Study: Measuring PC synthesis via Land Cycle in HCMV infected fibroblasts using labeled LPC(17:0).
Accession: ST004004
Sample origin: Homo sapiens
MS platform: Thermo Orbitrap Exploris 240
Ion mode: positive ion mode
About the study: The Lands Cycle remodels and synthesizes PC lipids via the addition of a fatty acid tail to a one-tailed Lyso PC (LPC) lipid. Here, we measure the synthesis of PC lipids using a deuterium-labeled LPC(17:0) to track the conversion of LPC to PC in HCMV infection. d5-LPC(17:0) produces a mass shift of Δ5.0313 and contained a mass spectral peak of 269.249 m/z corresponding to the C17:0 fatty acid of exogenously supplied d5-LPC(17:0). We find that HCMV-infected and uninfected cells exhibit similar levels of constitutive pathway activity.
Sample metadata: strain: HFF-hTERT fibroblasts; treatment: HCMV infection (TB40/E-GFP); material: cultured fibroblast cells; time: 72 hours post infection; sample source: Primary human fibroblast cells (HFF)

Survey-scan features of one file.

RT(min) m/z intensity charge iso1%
7.46 756.493 5.7e5 - -
7.46 1458.049 5.4e5 - -
7.46 1463.080 4.4e5 - -
7.46 1495.147 4.3e5 1 113
7.46 502.352 3.3e5 - -
7.47 666.687 7.6e5 - -
7.47 742.574 7.0e5 - -
7.47 819.657 5.7e5 - -
7.47 758.624 5.5e5 - -
7.47 759.221 4.9e5 - -
7.47 867.585 3.4e5 - -
7.48 660.592 6.7e5 - -
7.48 740.557 6.0e5 - -
7.48 1500.096 4.5e5 - -
7.48 700.527 4.2e5 - -
7.50 710.509 7.5e5 - -
7.50 816.574 7.3e5 - -
7.50 742.618 6.5e5 - -
7.50 1506.137 6.3e5 - -
7.50 791.081 5.1e5 2 111
7.50 781.626 3.9e5 - -
7.50 1478.111 3.8e5 - -
7.50 228.966 3.8e5 - -
7.51 484.269 7.3e5 - -
7.51 1483.145 4.2e5 - -
7.51 783.637 4.1e5 - -
7.52 1504.125 5.3e5 1 120
7.54 820.642 6.6e5 - -
7.54 512.408 6.3e5 - -
7.55 706.573 7.3e5 1 49
7.55 1531.143 6.1e5 1 130
7.55 690.543 5.0e5 - -
7.56 872.574 7.7e5 - -
7.56 1548.179 7.4e5 - -
7.56 849.567 6.0e5 - -
7.56 641.655 3.7e5 - -
7.59 876.568 5.4e5 - -
7.59 818.605 5.4e5 - -
7.60 851.556 7.2e5 - -
7.60 1551.207 6.3e5 - -
